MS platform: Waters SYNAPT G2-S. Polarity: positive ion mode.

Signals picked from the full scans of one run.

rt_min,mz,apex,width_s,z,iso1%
13.25,259.914,9.1e2,20,-,-
13.25,384.844,9.0e2,17,-,-
13.25,112.896,8.0e2,168,-,-
13.25,611.183,7.9e2,28,-,-
13.25,123.941,7.6e2,28,-,-
13.25,124.923,7.4e2,17,-,-
13.25,107.967,5.9e2,40,-,-
13.25,588.806,5.9e2,20,-,-
13.25,698.771,5.8e2,12,-,-
13.25,414.268,5.8e2,20,-,-
13.25,479.850,5.7e2,25,-,-
13.25,745.590,5.6e2,20,-,-
13.25,787.577,5.6e2,17,-,-
13.25,252.876,4.6e2,25,-,-
13.25,782.729,2.9e2,20,-,-
13.33,247.166,2.3e3,12,-,-
13.33,189.114,1.3e3,15,-,-
13.33,292.072,5.2e2,20,-,-
13.33,438.857,4.9e2,65,-,-
13.47,184.885,3.6e3,13,-,-
13.47,156.890,1.9e3,16,-,-
13.47,109.969,1.8e3,20,-,-
13.47,133.064,8.7e2,28,-,-
13.47,149.954,4.6e2,41,-,-
13.47,244.917,3.3e2,33,-,-
13.53,213.889,1.5e3,12,-,-
13.53,105.963,5.6e2,33,-,-
13.53,132.955,5.3e2,20,-,-
13.53,107.961,5.1e2,23,-,-
13.53,315.841,2.4e2,15,-,-
13.61,193.931,7.9e2,63,-,-
13.61,258.887,5.9e2,56,-,-
13.61,115.979,5.7e2,33,-,-
13.61,260.887,3.9e2,28,-,-
13.61,202.894,3.6e2,32,-,-
13.66,124.956,1.2e3,59,-,-
13.66,111.969,1.0e3,39,-,-
13.66,116.975,9.8e2,63,-,-
13.66,219.898,7.9e2,39,-,-
13.66,139.964,6.0e2,28,-,-
13.66,124.976,4.7e2,28,-,-
13.66,186.956,3.9e2,20,-,-
13.66,211.932,3.6e2,35,-,-
13.66,127.980,3.6e2,28,-,-
13.66,201.865,2.7e2,28,-,-
13.72,191.940,2.5e3,55,-,-
13.72,262.857,2.2e3,39,-,-
13.72,131.951,1.7e3,39,-,-
13.72,201.887,1.6e3,36,-,-
13.72,275.888,1.4e3,35,-,-
13.72,135.993,1.2e3,36,-,-
13.72,279.864,1.0e3,32,-,-
13.72,145.930,9.4e2,39,-,-
13.72,217.860,7.3e2,20,-,-
13.72,222.959,6.8e2,55,-,-
13.72,149.928,6.3e2,12,-,-
13.72,100.932,6.3e2,31,-,-
13.72,210.939,5.5e2,16,-,-
13.72,136.463,4.6e2,28,-,-
13.72,412.762,3.9e2,24,-,-
13.72,196.409,3.8e2,39,-,-
13.72,174.877,3.3e2,24,-,-
13.72,375.849,2.8e2,51,-,-
13.80,158.962,3.1e3,51,-,-
13.80,130.967,2.9e3,55,1,9
13.80,117.935,2.9e3,43,-,-
13.80,208.944,2.8e3,47,-,-
13.80,167.918,2.6e3,62,-,-
13.80,114.972,2.4e3,47,-,-
13.80,172.977,2.0e3,36,-,-
13.80,181.933,1.8e3,55,-,-
13.80,307.860,1.6e3,43,-,-
13.80,193.917,1.2e3,43,-,-
13.80,234.863,1.1e3,23,-,-
13.80,101.940,1.1e3,62,-,-
13.80,392.814,8.8e2,31,-,-
13.80,160.965,7.7e2,36,-,-
13.80,150.915,6.8e2,67,-,-
13.80,453.782,6.1e2,28,-,-
13.80,246.863,5.0e2,31,-,-
13.80,138.959,4.5e2,28,-,-
13.80,173.931,3.9e2,20,-,-
13.80,151.944,2.9e2,28,-,-
13.80,140.971,2.7e2,24,-,-
13.86,112.956,3.4e3,51,-,-
13.86,142.966,3.0e3,47,-,-
13.86,237.934,1.6e3,67,-,-
13.86,247.892,1.4e3,47,-,-
13.86,303.883,9.6e2,35,-,-
13.86,201.956,7.4e2,82,-,-
13.86,192.922,7.3e2,31,-,-
13.86,173.983,6.5e2,74,-,-
13.86,219.930,6.5e2,24,-,-
13.86,322.889,5.7e2,31,-,-
13.86,192.931,4.1e2,32,-,-
13.86,210.408,3.4e2,20,-,-
13.86,293.857,2.9e2,28,-,-
13.86,168.916,2.8e2,24,-,-
13.86,311.835,2.5e2,55,-,-
13.86,269.875,2.4e2,43,-,-
13.86,157.898,2.3e2,39,-,-
13.86,158.003,2.1e2,28,-,-
13.94,276.885,1.0e3,35,-,-
13.94,197.909,9.1e2,35,-,-
13.94,357.841,7.4e2,39,-,-
13.94,218.867,7.1e2,39,-,-
13.94,411.756,6.6e2,28,-,-
13.94,321.887,6.0e2,47,-,-
13.94,172.862,5.5e2,36,-,-
13.94,177.967,4.3e2,47,-,-
13.94,325.865,4.1e2,36,-,-
13.94,289.913,3.7e2,20,-,-
13.94,189.936,3.3e2,36,-,-
13.94,160.956,2.7e2,28,-,-
13.94,202.962,2.7e2,28,-,-
13.94,231.914,2.0e2,28,-,-
13.94,409.757,1.9e2,36,-,-
13.94,191.984,1.8e2,28,-,-
13.94,347.851,1.8e2,20,-,-
13.99,194.929,8.3e2,78,-,-
13.99,191.933,8.1e2,24,-,-
13.99,188.938,4.9e2,44,-,-
13.99,329.847,2.4e2,47,-,-
13.99,197.928,1.9e2,16,-,-
14.07,269.913,1.1e3,55,-,-
14.07,250.954,5.6e2,55,-,-
14.07,367.827,5.0e2,55,-,-
14.07,246.893,4.1e2,39,-,-
14.07,129.015,2.9e2,52,-,-
14.07,386.833,2.7e2,31,-,-
14.07,128.972,2.6e2,47,-,-
14.07,226.395,2.3e2,32,-,-
14.07,248.905,2.3e2,36,-,-
14.07,207.904,2.0e2,44,-,-
14.07,358.840,1.4e2,42,-,-
14.13,216.932,3.7e2,47,-,-
14.13,190.953,1.9e2,39,-,-
14.13,116.928,1.7e2,44,-,-
14.18,199.943,2.1e2,60,-,-
14.18,141.066,2.0e2,36,-,-
14.26,197.913,4.6e2,36,-,-
14.26,194.940,3.6e2,63,-,-
14.26,220.906,1.7e2,32,-,-
14.26,260.861,1.6e2,39,-,-
14.32,339.897,1.8e2,28,-,-
14.40,301.077,4.3e2,59,-,-
14.40,186.900,1.5e2,39,-,-
14.45,385.839,5.1e2,63,-,-
14.45,288.921,3.5e2,24,-,-
14.45,231.889,2.4e2,21,-,-
14.45,193.131,2.2e2,47,-,-
14.45,177.949,1.9e2,44,-,-
14.45,409.813,1.2e2,16,-,-
14.53,335.858,2.8e2,34,-,-
14.53,402.807,2.1e2,47,-,-
14.59,247.889,7.7e2,23,-,-
14.59,234.919,1.6e2,16,-,-
14.64,184.943,1.4e2,24,-,-
14.64,118.066,1.4e2,44,-,-
